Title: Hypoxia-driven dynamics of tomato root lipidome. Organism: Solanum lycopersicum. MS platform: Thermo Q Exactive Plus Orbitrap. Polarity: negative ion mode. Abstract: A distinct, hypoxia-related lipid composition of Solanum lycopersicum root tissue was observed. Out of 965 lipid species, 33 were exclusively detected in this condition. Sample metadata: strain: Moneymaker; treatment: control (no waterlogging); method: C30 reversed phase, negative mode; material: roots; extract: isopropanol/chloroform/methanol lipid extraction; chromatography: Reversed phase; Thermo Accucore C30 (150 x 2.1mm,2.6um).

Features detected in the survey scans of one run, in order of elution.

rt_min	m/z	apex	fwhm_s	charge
18.97	135.8936	1.1e5	18	-
18.97	158.9800	7.0e4	60	-
18.97	210.8482	6.8e4	14	-
18.97	206.8503	5.4e4	24	-
19.00	113.0240	1.1e5	11	-
19.05	946.6911	3.7e5	10	1
19.05	728.5240	1.1e5	11	1
19.08	796.5870	1.5e5	11	1
19.08	956.6134	1.2e5	11	1
19.08	910.6240	9.2e4	13	1
19.08	115.8791	8.8e4	31	-
19.08	158.9095	7.7e4	29	-
19.11	112.9803	2.1e5	27	-
19.11	158.9680	1.0e5	64	-
19.11	127.0387	9.1e4	15	-
19.16	112.9808	2.0e5	8	-
19.16	112.9977	8.4e4	32	-
19.21	643.1788	3.0e5	35	1
19.21	121.0282	2.6e5	23	-
19.21	158.8921	7.4e4	15	-
19.21	919.4996	6.7e4	8	1
19.24	782.5611	1.5e5	8	1
19.24	127.0387	9.0e4	19	-
19.24	115.9607	6.2e4	8	-
19.27	736.5712	1.7e5	10	1
19.27	239.0595	5.2e4	11	-
19.29	668.5841	2.0e5	10	1
19.29	158.9809	8.9e4	52	-
19.29	112.9908	5.3e4	27	-
19.37	113.0231	2.8e5	23	-
19.37	144.9163	7.0e4	26	-
19.40	100.9245	3.7e5	52	-
19.40	131.9144	2.0e5	269	1
19.40	112.9808	1.7e5	8	-
19.40	129.0545	1.7e5	1540	-
19.40	118.9351	1.6e5	238	-
19.40	115.9155	1.1e5	56	-
19.40	116.9681	5.7e4	92	-
19.43	854.5919	4.9e5	13	1
19.43	792.5976	1.1e5	8	1
19.43	146.9266	1.1e5	100	-
19.43	724.6098	1.0e5	10	1
19.43	868.6078	9.2e4	10	1
19.43	838.5870	6.4e4	11	-
19.43	839.5905	6.0e4	6	-
19.45	874.6632	3.3e5	15	1
19.45	551.1989	2.5e5	69	1
19.45	117.9237	1.4e5	227	-
19.45	583.1363	1.3e5	37	1
19.45	872.6379	9.8e4	10	1
19.48	145.9257	1.1e5	134	-
19.48	158.8921	7.1e4	11	-
19.48	822.6032	5.7e4	10	-
19.48	116.8866	5.3e4	47	-
19.54	112.9802	2.0e5	27	-
19.54	144.9164	5.6e4	56	-
19.56	884.6390	3.4e5	10	1
19.56	205.8834	5.7e4	32	-
19.56	798.5190	5.4e4	10	-
19.59	652.5879	7.8e4	11	1
19.59	688.5656	6.0e4	10	-
19.62	164.8945	1.0e5	191	-
19.62	148.9380	7.1e4	55	-
19.64	159.0653	4.9e5	8	-
19.64	145.9301	4.5e5	155	-
19.64	137.0232	2.5e5	24	-
19.64	138.0185	2.5e5	66	-
19.64	128.9273	1.5e5	40	-
19.64	158.9897	1.3e5	6	-
19.64	188.1002	1.2e5	8	-
19.64	146.9380	8.1e4	24	-
19.64	215.1285	7.0e4	11	-
19.64	856.6014	6.4e4	24	1
19.67	204.8820	7.9e4	69	-
19.67	196.8539	6.1e4	58	-
19.67	945.5156	6.0e4	11	1
19.67	144.9279	5.5e4	76	-
19.70	121.0282	2.4e5	81	1
19.70	127.0388	9.7e4	37	-
19.70	158.8921	7.8e4	8	-
19.72	115.9156	9.4e4	34	-
19.78	115.9602	9.1e4	58	-
19.80	112.9804	2.0e5	32	-
19.80	112.9976	9.3e4	11	-
19.80	116.9232	6.8e4	29	-
19.80	577.4994	6.4e4	16	1
19.83	872.6389	5.0e5	11	1
19.83	113.0232	2.7e5	24	-
19.83	218.8775	1.8e5	302	-
19.83	856.6520	1.6e5	11	1
19.83	112.9442	1.4e5	8	-
19.83	188.8871	1.3e5	291	-
19.83	158.8921	8.6e4	8	-
19.86	138.0185	2.7e5	60	-
19.86	124.9901	5.4e4	158	-
19.91	826.5976	1.3e5	11	1
19.94	134.8934	4.9e5	18	-
19.94	858.6650	8.4e4	13	1
19.94	115.9153	8.0e4	21	-
19.94	146.9302	5.2e4	45	-
